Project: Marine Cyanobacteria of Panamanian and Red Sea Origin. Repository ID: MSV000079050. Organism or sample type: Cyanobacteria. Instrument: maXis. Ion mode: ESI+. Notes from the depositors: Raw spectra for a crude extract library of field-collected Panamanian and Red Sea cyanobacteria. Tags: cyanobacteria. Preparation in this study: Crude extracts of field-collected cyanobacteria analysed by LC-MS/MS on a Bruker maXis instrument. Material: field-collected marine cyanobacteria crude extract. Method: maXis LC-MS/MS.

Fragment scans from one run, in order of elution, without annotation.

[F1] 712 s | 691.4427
691.439(999) | 251.092(270) | 205.085(192) | 519.291(164) | 688.466(163) | 632.429(139) | 233.082(132) | 689.491(128) | 631.420(118) | 311.255(91) | 252.094(78) | 177.091(76) | 520.292(76) | 206.089(75) | 688.527(74) | 325.163(69) | 688.323(69) | 253.095(67)

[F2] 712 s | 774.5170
774.511(999) | 772.492(370) | 306.171(180) | 334.165(163) | 277.104(149) | 288.156(146) | 231.104(134) | 352.175(130) | 344.181(115) | 352.355(113) | 295.121(106) | 771.506(105) | 316.154(104) | 351.181(104) | 602.364(103) | 332.149(96) | 520.298(90) | 538.381(86)

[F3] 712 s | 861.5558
471.234(999) | 415.175(735) | 527.298(718) | 749.426(449) | 528.304(370) | 693.362(343) | 750.429(297) | 637.297(278) | 861.553(235) | 472.237(233) | 694.361(215) | 731.418(204) | 416.179(198) | 740.504(145) | 676.354(144) | 563.226(140) | 163.112(124) | 858.518(120)

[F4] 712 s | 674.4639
674.456(999) | 672.536(478) | 421.256(220) | 672.469(212) | 372.231(208) | 672.638(190) | 335.220(184) | 117.092(176) | 292.230(174) | 291.221(170) | 373.240(166) | 671.496(165) | 221.135(153) | 336.215(141) | 672.260(139) | 391.294(137) | 645.431(135) | 390.257(129)

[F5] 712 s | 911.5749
911.573(999) | 527.300(702) | 471.239(626) | 749.428(537) | 415.175(532) | 693.362(330) | 657.346(312) | 563.235(292) | 731.417(166) | 149.060(164) | 581.239(152) | 805.486(143) | 899.590(130) | 583.365(119) | 479.260(108) | 619.294(99) | 750.439(94) | 675.363(93)

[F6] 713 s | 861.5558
415.174(999) | 527.300(978) | 749.423(773) | 471.237(731) | 693.364(508) | 528.304(362) | 637.302(341) | 472.242(281) | 694.367(262) | 731.417(251) | 750.431(221) | 675.349(219) | 619.288(215) | 563.227(205) | 416.179(193) | 163.112(191) | 751.431(160) | 360.181(157)

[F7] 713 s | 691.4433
691.439(999) | 251.090(304) | 205.086(165) | 688.477(137) | 233.079(118) | 631.418(116) | 689.474(110) | 519.292(99) | 352.359(93) | 340.356(77) | 269.101(68) | 252.092(66) | 353.359(58) | 207.101(57) | 223.097(46) | 165.092(41) | 463.230(41) | 632.427(40)

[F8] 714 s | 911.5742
749.422(999) | 471.239(919) | 415.174(874) | 527.301(685) | 911.566(614) | 693.361(447) | 805.488(252) | 731.418(233) | 563.227(208) | 619.284(169) | 637.298(167) | 657.348(160) | 581.235(150) | 259.172(141) | 675.346(141) | 149.059(136) | 219.174(125) | 163.108(124)

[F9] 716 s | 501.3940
501.390(999) | 499.357(49) | 275.137(29) | 457.364(26) | 121.066(25) | 155.074(25) | 375.251(20) | 470.356(20) | 289.143(19) | 376.247(19) | 249.107(18)

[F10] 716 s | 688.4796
251.091(999) | 688.473(738) | 686.465(466) | 631.418(349) | 685.958(336) | 685.452(290) | 269.104(286) | 325.164(278) | 205.085(252) | 233.081(244) | 519.291(172) | 340.354(161) | 252.094(157) | 579.317(152) | 575.346(133) | 686.618(126) | 407.166(122) | 177.088(121)

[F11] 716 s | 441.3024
340.357(999) | 441.299(426) | 341.357(298) | 284.300(162) | 130.158(113) | 161.128(98) | 272.105(90) | 151.075(75) | 173.130(71) | 285.305(71) | 439.786(62) | 162.087(61) | 403.357(54) | 342.362(53) | 439.364(47)

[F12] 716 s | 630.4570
390.245(999) | 628.454(526) | 388.230(378) | 391.241(374) | 438.300(351) | 344.198(320) | 376.231(317) | 614.463(305) | 627.431(297) | 185.131(286) | 440.298(286) | 628.515(278) | 214.156(259) | 377.233(259) | 359.222(255) | 611.480(255) | 271.138(252) | 372.238(248)

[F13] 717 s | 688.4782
269.102(999) | 688.475(910) | 251.091(859) | 233.081(615) | 686.458(424) | 205.086(342) | 631.421(309) | 519.290(272) | 685.448(251) | 223.099(229) | 685.958(222) | 252.094(220) | 325.163(204) | 215.072(200) | 189.091(172) | 270.108(166) | 187.074(165) | 177.090(159)

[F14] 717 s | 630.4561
390.247(999) | 376.229(982) | 358.218(595) | 628.505(533) | 628.447(467) | 391.247(442) | 372.241(413) | 224.108(400) | 388.229(396) | 627.363(396) | 630.461(376) | 485.347(367) | 133.100(347) | 159.117(314) | 439.290(301) | 186.090(293) | 627.418(293) | 435.238(285)

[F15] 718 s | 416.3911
416.388(999) | 130.158(179) | 149.022(122) | 198.186(105) | 133.100(88) | 109.103(63) | 121.102(53) | 119.084(50) | 212.201(46) | 287.233(44) | 107.084(43) | 269.226(41) | 199.184(37) | 147.116(34) | 167.032(34) | 105.070(32) | 245.225(32) | 224.194(30)

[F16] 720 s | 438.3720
438.370(999) | 401.404(76) | 394.335(73) | 436.414(64) | 341.348(63) | 105.064(55) | 366.371(54) | 167.993(52) | 198.183(52) | 435.338(50) | 340.353(48)

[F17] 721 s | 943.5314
943.523(999) | 941.607(169) | 940.606(132) | 366.374(114) | 390.242(107) | 313.272(103) | 459.257(100) | 939.598(96) | 333.982(91) | 565.346(89) | 398.258(86) | 605.400(84) | 316.049(82) | 247.183(79) | 289.203(79) | 638.158(68) | 314.272(65) | 825.513(59)

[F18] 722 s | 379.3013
379.298(999) | 268.182(194) | 224.153(112) | 213.123(83) | 109.108(79) | 228.148(73) | 269.184(72) | 377.233(71) | 197.130(68) | 211.121(68) | 131.075(64) | 366.040(64) | 173.093(60) | 145.098(52) | 199.116(52) | 227.144(52) | 377.320(49) | 377.186(47)

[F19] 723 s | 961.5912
961.587(999) | 659.357(133) | 660.356(132) | 959.601(124) | 445.292(110) | 958.586(104) | 416.206(94) | 943.589(91) | 944.576(87) | 417.206(81) | 551.358(80) | 799.539(80) | 877.620(80) | 296.207(73) | 122.106(70) | 313.274(68) | 355.096(68) | 508.328(68)

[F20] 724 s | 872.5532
872.547(999) | 869.592(235) | 372.180(173) | 326.166(162) | 812.527(154) | 463.301(139) | 390.192(136) | 813.559(131) | 702.426(96) | 641.402(93) | 345.188(91) | 855.541(88) | 344.196(86) | 870.677(81) | 448.280(74) | 760.423(72) | 569.305(71) | 105.066(70)

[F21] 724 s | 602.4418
225.075(999) | 207.065(658) | 602.437(412) | 161.060(395) | 433.255(307) | 179.069(305) | 189.054(249) | 545.379(243) | 600.425(169) | 197.080(162) | 411.273(152) | 321.130(138) | 434.257(130) | 226.081(129) | 490.314(123) | 493.277(115) | 546.381(115) | 133.065(90)

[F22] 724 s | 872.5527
872.550(999) | 813.543(236) | 812.521(173) | 326.182(168) | 354.168(166) | 640.380(161) | 372.179(149) | 814.543(136) | 869.583(123) | 856.535(118) | 507.334(114) | 401.271(96) | 344.186(95) | 464.271(94) | 391.195(91) | 390.186(87) | 496.302(84) | 495.199(82)

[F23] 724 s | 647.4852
647.484(999) | 630.613(261) | 460.279(252) | 645.480(196) | 264.270(149) | 281.121(130) | 133.102(125) | 262.256(123) | 390.246(112) | 280.260(108) | 644.481(108) | 358.207(105) | 378.279(97) | 629.459(97) | 397.189(95) | 87.952(88) | 270.196(88) | 147.086(87)

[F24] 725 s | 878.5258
878.520(999) | 463.300(415) | 401.263(409) | 874.560(359) | 875.574(318) | 349.123(247) | 874.655(218) | 507.325(206) | 876.662(206) | 357.254(203) | 708.576(200) | 309.165(184) | 516.368(184) | 422.367(181) | 563.338(181) | 194.060(178) | 255.148(178) | 271.220(178)

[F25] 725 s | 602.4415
225.076(999) | 602.438(801) | 207.065(434) | 433.256(315) | 545.383(236) | 179.070(207) | 493.271(198) | 490.310(182) | 600.424(177) | 161.058(166) | 189.052(110) | 321.129(101) | 434.260(94) | 226.079(81) | 546.384(78) | 299.150(74) | 281.140(72) | 208.073(70)

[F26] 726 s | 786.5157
786.513(999) | 346.167(253) | 300.160(210) | 726.494(164) | 727.517(161) | 420.245(105) | 282.148(94) | 705.541(94) | 310.137(83) | 328.153(81) | 615.372(81) | 358.222(80) | 448.239(79) | 254.150(77) | 146.120(71) | 614.340(70) | 531.290(68) | 666.471(67)

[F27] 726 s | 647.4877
647.484(999) | 645.480(234) | 644.475(158) | 460.284(145) | 378.281(129) | 390.241(120) | 392.239(101) | 630.613(94) | 549.492(91) | 461.284(74) | 374.221(70) | 372.235(69) | 129.070(66) | 379.279(65) | 357.203(63) | 644.578(63) | 391.250(59) | 626.453(57)

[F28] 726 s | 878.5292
878.521(999) | 463.301(377) | 874.556(211) | 875.568(203) | 507.329(199) | 294.242(185) | 817.479(163) | 499.265(136) | 620.429(134) | 508.346(130) | 777.910(124) | 816.550(124) | 525.257(122) | 372.185(116) | 876.547(116) | 401.263(114) | 651.351(114) | 146.115(106)

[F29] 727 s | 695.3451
695.344(999) | 593.276(499) | 692.513(381) | 594.273(281) | 262.252(190) | 390.253(180) | 691.505(162) | 503.240(156) | 693.515(150) | 549.283(146) | 518.484(123) | 691.438(107) | 693.456(100) | 251.090(97) | 595.274(91) | 550.284(89) | 650.300(88) | 504.241(84)

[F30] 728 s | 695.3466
695.342(999) | 593.272(561) | 594.275(392) | 692.516(336) | 691.514(302) | 693.513(269) | 390.244(262) | 503.237(243) | 693.474(180) | 575.257(174) | 691.461(174) | 509.370(165) | 504.245(154) | 549.283(141) | 681.547(132) | 508.375(128) | 121.104(126) | 612.209(126)
